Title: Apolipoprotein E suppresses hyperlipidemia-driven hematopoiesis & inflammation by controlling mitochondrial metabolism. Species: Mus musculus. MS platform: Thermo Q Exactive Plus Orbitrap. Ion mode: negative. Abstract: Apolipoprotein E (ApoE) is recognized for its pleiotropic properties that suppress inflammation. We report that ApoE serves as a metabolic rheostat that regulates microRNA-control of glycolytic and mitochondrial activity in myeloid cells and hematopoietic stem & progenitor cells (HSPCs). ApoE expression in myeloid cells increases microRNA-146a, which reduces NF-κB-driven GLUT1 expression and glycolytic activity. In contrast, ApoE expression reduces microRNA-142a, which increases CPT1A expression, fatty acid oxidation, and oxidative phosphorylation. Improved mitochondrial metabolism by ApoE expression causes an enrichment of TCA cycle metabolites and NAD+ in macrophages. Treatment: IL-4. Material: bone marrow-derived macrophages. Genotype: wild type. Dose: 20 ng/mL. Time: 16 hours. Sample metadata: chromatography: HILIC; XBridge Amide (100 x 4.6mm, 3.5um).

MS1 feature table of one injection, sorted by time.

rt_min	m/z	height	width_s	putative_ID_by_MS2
10.48	391.0718	9.2e6	13
10.48	555.0792	4.8e6	13
10.48	316.1173	3.5e6	13
10.48	127.0515	3.0e6	13
10.48	398.1206	1.8e6	13
10.50	480.1233	1.4e6	13
10.56	140.9562	1.4e6	8
10.58	141.0113	5.6e6	23
10.61	117.0195	9.1e6	10	C4H5O4-
10.61	116.9726	6.5e6	11
10.61	221.0047	4.0e6	8
10.61	140.9542	2.5e6	21
10.61	199.0227	2.5e6	10
10.61	303.0079	2.4e6	10
10.61	385.0112	1.6e6	10
10.61	154.0625	1.3e6	20	C6H9N3O2 [M-H]-
10.61	104.0354	1.3e6	15
10.64	186.0386	3.6e6	15
10.67	119.0351	6.3e6	8
10.67	140.9980	1.3e6	13
10.69	140.9721	2.1e6	41
10.75	141.0113	5.9e6	28
10.75	141.0245	2.5e6	155
10.77	141.1914	4.5e6	16
10.77	140.8418	3.1e6	15
10.77	141.0627	2.1e6	23
10.80	116.9726	6.5e6	29
10.86	214.0489	6.6e6	13
10.86	296.0521	2.5e6	13
10.86	141.0608	1.5e6	8
10.91	141.0803	2.9e6	21
11.02	60.0173	3.3e6	15
11.02	141.0816	2.7e6	23
11.10	146.0460	3.0e7	11	C5H8NO4-
11.10	250.0312	1.3e7	11
11.10	228.0492	8.5e6	11
11.10	332.0346	7.4e6	11
11.10	168.0281	6.9e6	11
11.10	414.0379	5.4e6	13
11.10	496.0407	5.0e6	13
11.10	578.0450	4.9e6	13
11.10	660.0493	3.6e6	13
11.10	742.0537	2.8e6	13
11.10	128.0355	2.0e6	13	C5H6NO3-
11.21	119.0351	6.3e6	15
11.21	140.9715	2.2e6	20
11.21	61.2283	1.7e6	16
11.24	141.1916	6.1e6	10
11.24	141.0115	6.0e6	36
11.24	140.8419	3.3e6	11
11.24	140.8447	2.6e6	8
11.29	140.9544	2.7e6	36
11.29	141.0625	2.1e6	11
11.32	141.0124	4.1e6	26
11.35	239.0775	1.8e7	15	C8H15O8-
11.35	179.0564	1.0e7	13
11.35	646.0343	2.0e6	8
11.35	728.0385	1.4e6	8
11.37	318.0189	7.4e6	8
11.37	400.0223	4.7e6	8
11.37	482.0252	3.3e6	8
11.37	564.0294	2.3e6	8
11.37	61.0180	1.9e6	55
11.37	140.9729	1.6e6	13
11.37	140.9555	1.5e6	11
11.40	236.0155	1.6e7	10
11.40	214.0336	1.1e7	10
11.40	133.0145	4.6e6	15	C4H5O5-
11.40	140.9524	1.4e6	16
11.43	132.0305	5.6e7	10	C4H6NO4-
11.45	265.0751	6.2e6	20
11.45	119.0172	6.1e6	26
11.45	301.0520	4.6e6	18
11.45	60.0171	4.6e6	23
11.48	119.0351	1.1e7	102
11.48	179.0384	7.1e6	23
11.48	221.0310	3.1e6	17
11.54	89.0248	5.4e6	18	C3H5O3-
11.54	61.0180	2.5e6	52
11.54	65.0145	1.4e6	20
11.65	89.0248	6.7e6	18	C3H5O3-
11.68	247.0938	1.4e6	10
11.70	60.0171	4.3e6	47
11.70	321.1309	1.5e6	13
11.81	225.0995	1.8e6	13
11.84	65.0145	1.4e6	30
11.87	89.0248	6.4e6	7	C3H5O3-
11.90	307.1151	6.6e6	12
11.90	171.0067	3.1e6	12
11.90	88.9884	1.4e6	25
11.95	128.0356	1.9e6	27
12.07	89.0248	7.6e6	7
12.15	89.0248	7.6e6	14
12.15	119.0172	2.2e6	34
12.18	662.1050	3.7e6	10
12.18	173.0045	2.7e6	32
12.21	323.0292	3.5e6	10
12.21	606.0759	2.7e6	10
12.21	133.0145	1.5e6	35	Malic acid, C4H6O5 [M-H]-
12.29	128.0356	1.9e6	12
12.35	89.0248	7.5e6	12
12.46	89.0248	7.0e6	9	C3H5O3-
12.49	96.9601	3.5e6	5
12.49	250.9819	1.4e6	29
12.55	208.9349	5.1e6	7
12.55	210.9317	1.9e6	7
12.55	203.0564	1.8e6	7
12.58	133.0145	2.3e7	20	Malic acid, C4H6O5 [M-H]-
12.58	60.0172	4.0e6	19
12.58	134.8949	3.4e6	7
12.58	128.0356	2.3e6	31
12.58	178.9635	2.3e6	10
12.58	194.9061	2.0e6	7
12.61	96.9601	4.7e7	8
12.61	194.9277	7.4e6	7
12.61	174.9378	6.8e6	7
12.61	191.0200	2.7e6	15	Citric acid, C6H8O7 [M-H]-
12.61	98.9559	2.1e6	8
12.61	78.9594	2.0e6	5
12.61	252.9151	1.9e6	5
12.61	149.0094	1.8e6	13
12.66	307.9964	1.8e6	8
12.66	205.0356	1.6e6	13
12.72	175.0251	1.2e8	12	Tricarballylic acid, C6H8O6 [M-H]-
12.72	210.0288	9.1e7	10
12.72	157.0144	1.2e7	8
12.72	78.9594	1.2e7	8
12.72	232.0107	1.0e7	13
12.72	421.0651	7.7e6	8
12.72	192.0183	5.0e6	10
12.72	443.0471	2.1e6	10
12.72	120.9810	2.0e6	10
12.72	131.0352	1.7e6	12
12.72	288.0061	1.6e6	10
12.72	217.0355	1.4e6	17
12.75	96.9695	9.2e6	13
12.75	60.0171	4.3e6	7
12.77	189.0408	4.4e7	13
12.77	89.0248	7.0e6	18
12.77	88.0408	3.4e6	36
12.77	225.0077	1.5e6	8
12.80	154.0277	3.5e6	13
12.80	209.0095	2.3e6	8
12.80	565.0500	1.9e6	10	Uridine diphosphate glucose, C15H24N2O17P2 [M-H]-
12.83	117.0195	5.9e6	10	C4H5O4-
12.83	60.0171	4.3e6	23
12.83	161.0094	1.7e6	8
12.86	112.0518	7.8e6	44
12.89	65.0145	1.3e6	10
13.03	89.0248	7.1e6	10
13.03	88.0408	3.0e6	25
13.03	78.9594	1.3e6	10
13.05	128.0356	1.9e6	39
13.08	60.0172	3.8e6	10
13.08	96.9697	2.4e6	41
13.11	131.0352	3.3e6	8
13.11	175.0251	1.7e6	10	C6H7O6-
13.14	140.0121	3.6e7	19
13.14	78.9594	2.3e6	15
13.14	222.0152	2.2e6	19
13.17	133.0145	7.7e6	19	Malic acid, C4H6O5 [M-H]-
13.19	60.0171	3.8e6	15
13.25	426.0230	1.8e6	15
13.28	205.0356	1.6e6	15
13.31	119.0172	1.7e6	19
13.34	89.0248	6.8e6	14
13.45	65.0145	1.4e6	41
13.50	119.0172	1.7e6	14
13.59	88.0408	2.8e6	17
13.62	89.0248	7.1e6	15
13.62	60.0171	3.8e6	17
13.70	60.0171	3.9e6	51
13.70	88.0408	2.7e6	10
13.73	96.9697	2.3e6	8
13.73	128.0355	2.0e6	10	C5H6NO3-
13.76	191.0200	2.4e7	20	Citric acid, C6H8O7 [M-H]-
13.79	89.0248	6.9e6	20
13.79	65.0145	1.4e6	93
13.82	168.0434	3.5e6	17
13.82	61.9883	1.5e6	27
13.84	242.0802	8.5e6	17	C7H17NO6P-
13.99	88.0407	2.6e6	19
14.07	89.0248	6.5e6	7
14.13	89.0248	7.1e6	32
14.15	140.0121	2.6e6	14
14.35	88.0407	2.6e6	15
14.38	89.0248	7.2e6	12
14.44	96.9697	2.5e6	17
14.50	140.0121	1.8e6	52
14.55	60.0171	3.9e6	20
14.58	131.0828	7.5e6	25
14.58	133.0145	7.1e6	20	Malic acid, C4H6O5 [M-H]-
14.58	505.9890	6.1e6	22
14.58	201.0258	2.7e6	27
14.58	88.0407	2.6e6	45
14.58	134.8949	1.4e6	20
14.61	191.0201	2.8e7	13	Citric acid, C6H8O7 [M-H]-
14.61	89.0248	7.0e6	38
14.61	233.0305	1.8e6	8
14.64	128.0355	1.8e6	12	C5H6NO3-
